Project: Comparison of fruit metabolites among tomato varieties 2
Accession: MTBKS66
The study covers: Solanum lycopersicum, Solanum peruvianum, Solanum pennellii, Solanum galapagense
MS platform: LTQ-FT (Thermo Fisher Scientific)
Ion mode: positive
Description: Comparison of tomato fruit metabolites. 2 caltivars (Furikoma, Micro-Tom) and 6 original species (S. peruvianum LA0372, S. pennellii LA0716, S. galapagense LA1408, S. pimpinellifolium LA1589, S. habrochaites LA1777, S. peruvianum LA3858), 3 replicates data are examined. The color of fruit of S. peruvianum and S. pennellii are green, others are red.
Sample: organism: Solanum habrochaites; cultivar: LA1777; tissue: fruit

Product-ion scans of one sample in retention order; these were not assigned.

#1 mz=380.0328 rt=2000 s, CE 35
**Strong (> 20 %)** 311.929

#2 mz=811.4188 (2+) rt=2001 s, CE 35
**Strong (> 20 %)** 1165.462 788.484 737.549 736.792 680.188
**Weak (≤ 20 %)** 1222.560 1166.604 1164.420 1066.383 1065.417 801.754 793.629 728.136 723.460 722.780 680.918 666.512

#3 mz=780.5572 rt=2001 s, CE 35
**Strong (> 20 %)** 731.078 697.517 597.341 520.461 518.321 502.451 500.425 470.405
**Weak (≤ 20 %)** 763.455 737.239 680.231 676.092 630.492 603.890 593.688 590.691 293.301 285.146

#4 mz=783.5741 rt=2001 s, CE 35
**Strong (> 20 %)** 766.274 765.209 711.368 701.187 558.596 553.526 521.369 520.433 503.298 502.369 471.389 408.333
**Weak (≤ 20 %)** 767.232 733.867 591.823 492.296 337.274 321.388

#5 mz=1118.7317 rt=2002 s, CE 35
**Strong (> 20 %)** 1100.257 1091.285 1086.869 1032.701 990.505 980.974 937.370 910.026 680.525 678.328 584.384 501.219
**Weak (≤ 20 %)** 808.282 790.413 779.371

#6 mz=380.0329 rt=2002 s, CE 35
**Strong (> 20 %)** 311.969

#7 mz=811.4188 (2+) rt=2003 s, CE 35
**Strong (> 20 %)** 1165.490 793.726 788.488 737.461 736.786 722.936 680.206
**Weak (≤ 20 %)** 1222.550 1221.535 1166.463 1164.494 1066.594 1065.653 995.506 681.006 666.283

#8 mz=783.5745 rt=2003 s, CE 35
**Strong (> 20 %)** 765.234 747.717 726.831 615.202 522.781 521.375 520.337 503.285 502.366
**Weak (≤ 20 %)** 746.830 621.350 599.355 567.598 489.443 485.370 478.143 398.241 325.199

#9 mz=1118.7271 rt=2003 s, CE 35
**Strong (> 20 %)** 1082.346 926.699 889.585 779.547 736.246 609.120 528.234
**Weak (≤ 20 %)** 1086.510 1032.615 712.574 617.792 553.177 428.396

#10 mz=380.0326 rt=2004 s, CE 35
**Strong (> 20 %)** 311.923

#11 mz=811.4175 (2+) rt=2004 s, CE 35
**Strong (> 20 %)** 1165.522 788.438 737.492 736.758 680.943 680.180
**Weak (≤ 20 %)** 1223.608 1222.544 1166.508 1164.521 1066.595 793.667 727.814 723.412 722.797 667.107 666.247

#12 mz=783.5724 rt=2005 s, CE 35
**Strong (> 20 %)** 621.400 558.827 521.515 520.271 503.330 502.354
**Weak (≤ 20 %)** 758.003 756.275 737.485 709.671 679.589 675.112 671.489 637.896 599.662 581.650 515.450 500.410
